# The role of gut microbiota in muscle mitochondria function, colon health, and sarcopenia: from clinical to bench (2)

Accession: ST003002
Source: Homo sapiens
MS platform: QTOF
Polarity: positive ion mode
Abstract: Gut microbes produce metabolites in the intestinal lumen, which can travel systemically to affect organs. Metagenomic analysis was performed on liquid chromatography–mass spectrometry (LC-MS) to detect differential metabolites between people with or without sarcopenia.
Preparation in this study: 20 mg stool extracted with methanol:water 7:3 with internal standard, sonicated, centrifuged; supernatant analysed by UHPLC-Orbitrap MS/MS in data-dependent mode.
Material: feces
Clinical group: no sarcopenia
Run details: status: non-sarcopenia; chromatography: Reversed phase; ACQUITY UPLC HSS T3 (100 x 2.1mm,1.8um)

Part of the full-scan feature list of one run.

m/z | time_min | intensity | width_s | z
374.363 | 8.22 | 1.1e4 | 4 | 1
180.978 | 8.26 | 1.5e3 | 12 | -
470.326 | 8.27 | 2.6e3 | 5 | 1
845.463 | 8.28 | 1.2e3 | 3 | 1
785.591 | 8.30 | 2.0e3 | 2 | 1
807.572 | 8.30 | 1.3e3 | 2 | 1
357.279 | 8.30 | 1.2e3 | 3 | -
424.342 | 8.34 | 2.8e3 | 6 | 1
438.352 | 8.36 | 3.7e3 | 4 | 1
460.332 | 8.36 | 1.9e3 | 3 | 1
420.341 | 8.37 | 8.8e3 | 3 | 1
875.694 | 8.37 | 4.9e3 | 2 | 1
419.334 | 8.37 | 3.5e3 | 4 | -
897.675 | 8.37 | 1.4e3 | 2 | 1
297.242 | 8.39 | 1.7e3 | 66 | -
356.352 | 8.47 | 2.3e3 | 6 | 1
319.224 | 8.62 | 1.8e3 | 59 | -
223.170 | 8.64 | 2.4e4 | 3 | 1
454.293 | 8.69 | 8.5e3 | 4 | 1
476.274 | 8.69 | 2.3e3 | 4 | 1
400.342 | 8.72 | 2.7e4 | 6 | 1
496.340 | 8.77 | 7.3e3 | 3 | 1
518.321 | 8.77 | 2.0e3 | 3 | 1
303.232 | 8.89 | 3.1e3 | 3 | 1
343.225 | 8.89 | 1.7e3 | 3 | -
426.358 | 8.97 | 9.5e3 | 6 | 1
367.284 | 9.01 | 2.1e3 | 6 | 1
389.266 | 9.02 | 1.3e3 | 7 | 1
279.232 | 9.09 | 1.3e3 | 79 | -
358.367 | 9.21 | 2.0e3 | 7 | 1
351.251 | 9.22 | 1.8e3 | 4 | 1
510.355 | 9.35 | 2.4e3 | 4 | 1
581.275 | 9.35 | 1.3e3 | 3 | 1
335.258 | 9.45 | 3.5e3 | 3 | 1
375.251 | 9.45 | 1.1e4 | 3 | 1
353.269 | 9.45 | 8.6e3 | 3 | 1
428.373 | 9.76 | 2.5e3 | 10 | 1
349.273 | 9.82 | 2.4e3 | 4 | -
185.115 | 9.83 | 2.8e3 | 136 | -
345.237 | 9.85 | 1.9e3 | 4 | 1
283.263 | 9.85 | 1.5e3 | 5 | 1
324.290 | 9.93 | 7.1e3 | 3 | 1
553.279 | 9.98 | 1.3e3 | 3 | -
524.370 | 9.99 | 1.5e3 | 7 | 1
455.350 | 10.04 | 6.3e3 | 3 | 1
600.467 | 10.06 | 1.3e3 | 6 | 1
321.240 | 10.09 | 2.2e3 | 3 | 1
556.441 | 10.09 | 2.0e3 | 6 | 1
355.282 | 10.11 | 1.3e3 | 3 | -
512.415 | 10.14 | 2.1e3 | 7 | 1
468.389 | 10.16 | 2.4e3 | 7 | 1
429.319 | 10.19 | 1.6e3 | 7 | 1
424.363 | 10.19 | 2.0e3 | 7 | 1
441.372 | 10.20 | 1.5e3 | 4 | 1
501.354 | 10.22 | 1.6e3 | 4 | 1
441.298 | 10.35 | 9.0e3 | 3 | 1
436.342 | 10.35 | 2.4e3 | 3 | 1
300.290 | 10.39 | 3.8e3 | 3 | 1
550.256 | 10.47 | 2.8e3 | 3 | 1
381.300 | 10.55 | 2.5e3 | 8 | 1
658.509 | 10.61 | 1.5e3 | 9 | -
614.483 | 10.63 | 2.6e3 | 9 | 1
607.290 | 10.64 | 1.7e3 | 7 | 1
326.305 | 10.65 | 2.0e3 | 4 | 1
570.457 | 10.68 | 3.7e3 | 9 | -
526.431 | 10.71 | 5.1e3 | 8 | 1
531.386 | 10.71 | 1.2e3 | 9 | -
560.368 | 10.73 | 1.4e3 | 12 | 1
538.387 | 10.73 | 7.6e3 | 11 | 1
482.405 | 10.74 | 5.3e3 | 8 | 1
487.360 | 10.74 | 2.1e3 | 9 | -
443.334 | 10.75 | 3.1e3 | 9 | 1
399.308 | 10.76 | 1.9e3 | 8 | 1
438.379 | 10.77 | 4.7e3 | 9 | 1
367.284 | 10.78 | 1.0e4 | 3 | 1
389.266 | 10.78 | 3.9e3 | 3 | 1
349.274 | 10.78 | 3.4e3 | 4 | 1
394.352 | 10.78 | 2.7e3 | 9 | 1
594.282 | 10.83 | 2.5e3 | 3 | 1
256.263 | 10.84 | 1.5e3 | 3 | -
551.264 | 10.85 | 1.1e3 | 3 | -
600.417 | 10.88 | 3.6e3 | 3 | 1
600.416 | 11.03 | 1.4e3 | 3 | 1
282.279 | 11.04 | 6.9e3 | 4 | 1
584.473 | 11.12 | 1.5e3 | 10 | 1
369.297 | 11.13 | 1.2e3 | 4 | -
496.420 | 11.18 | 2.2e3 | 11 | 1
452.394 | 11.20 | 2.0e3 | 11 | 1
297.279 | 11.21 | 1.8e3 | 4 | 1
457.350 | 11.22 | 1.4e3 | 11 | -
408.368 | 11.22 | 1.4e3 | 10 | -
536.277 | 11.23 | 1.9e3 | 3 | 1
540.447 | 11.25 | 2.0e3 | 11 | -
469.329 | 11.34 | 4.0e3 | 5 | 1
447.347 | 11.35 | 6.7e3 | 6 | 1
313.273 | 11.35 | 2.0e3 | 4 | 1
335.256 | 11.36 | 1.9e3 | 3 | 1
593.274 | 11.47 | 1.8e3 | 3 | 1
328.321 | 11.47 | 1.6e3 | 3 | 1
427.357 | 11.55 | 9.1e3 | 4 | 1
485.360 | 11.55 | 3.9e3 | 3 | 1
445.367 | 11.55 | 2.5e3 | 4 | 1
338.342 | 11.57 | 3.7e3 | 6 | 1
529.889 | 12.03 | 1.2e3 | 4 | 1
185.115 | 12.06 | 2.2e3 | 4 | -
107.967 | 12.06 | 1.7e3 | 3 | -
227.126 | 12.07 | 4.0e3 | 3 | 1
104.108 | 12.09 | 7.2e3 | 3 | 1
268.999 | 12.10 | 2.6e4 | 2 | 1
104.993 | 12.10 | 1.4e4 | 3 | -
186.995 | 12.10 | 8.7e3 | 3 | -
433.005 | 12.10 | 5.5e3 | 2 | -
351.002 | 12.10 | 5.4e3 | 2 | -
515.007 | 12.10 | 3.6e3 | 2 | -
284.972 | 12.11 | 5.9e3 | 2 | -
360.958 | 12.11 | 1.3e3 | 2 | -
262.982 | 12.12 | 5.5e3 | 2 | -
344.984 | 12.12 | 3.1e3 | 2 | -
247.004 | 12.12 | 1.4e3 | 2 | -
420.970 | 12.13 | 3.0e3 | 2 | -
322.990 | 12.13 | 2.7e3 | 2 | -
180.979 | 12.14 | 6.2e3 | 16 | -
240.987 | 12.14 | 4.6e3 | 3 | 1
124.024 | 12.14 | 3.5e3 | 3 | -
338.968 | 12.15 | 1.0e4 | 8 | 1
398.976 | 12.15 | 1.7e3 | 2 | -
496.956 | 12.15 | 3.6e3 | 5 | 1
157.018 | 12.15 | 3.1e3 | 10 | -
654.944 | 12.15 | 1.2e3 | 5 | -
297.991 | 12.16 | 2.3e3 | 5 | -
315.007 | 12.16 | 1.3e3 | 5 | -
730.930 | 12.16 | 1.1e3 | 3 | -
256.965 | 12.17 | 5.9e4 | 4 | 1
414.954 | 12.17 | 1.6e4 | 3 | 1
140.002 | 12.17 | 1.1e4 | 9 | -
572.942 | 12.17 | 5.3e3 | 3 | 1
260.957 | 12.17 | 1.5e3 | 5 | -
159.970 | 12.17 | 1.4e3 | 8 | -
432.926 | 12.17 | 1.3e3 | 4 | -
158.997 | 12.17 | 1.3e3 | 8 | -
276.933 | 12.17 | 1.2e3 | 5 | -
98.976 | 12.18 | 4.3e4 | 9 | -
157.974 | 12.18 | 4.2e3 | 8 | -
274.937 | 12.18 | 3.1e3 | 5 | -
262.982 | 12.26 | 2.3e3 | 11 | -
185.115 | 12.33 | 2.8e3 | 20 | -
104.993 | 12.36 | 1.2e3 | 10 | -
163.133 | 12.40 | 1.4e3 | 18 | -
227.125 | 12.40 | 1.1e3 | 19 | -
256.964 | 12.50 | 1.6e3 | 11 | -
180.978 | 12.50 | 1.5e3 | 13 | -
177.948 | 12.79 | 1.8e3 | 25 | -
136.922 | 12.83 | 1.2e3 | 28 | -
105.954 | 12.97 | 1.9e3 | 44 | -
103.956 | 12.98 | 4.4e3 | 46 | -
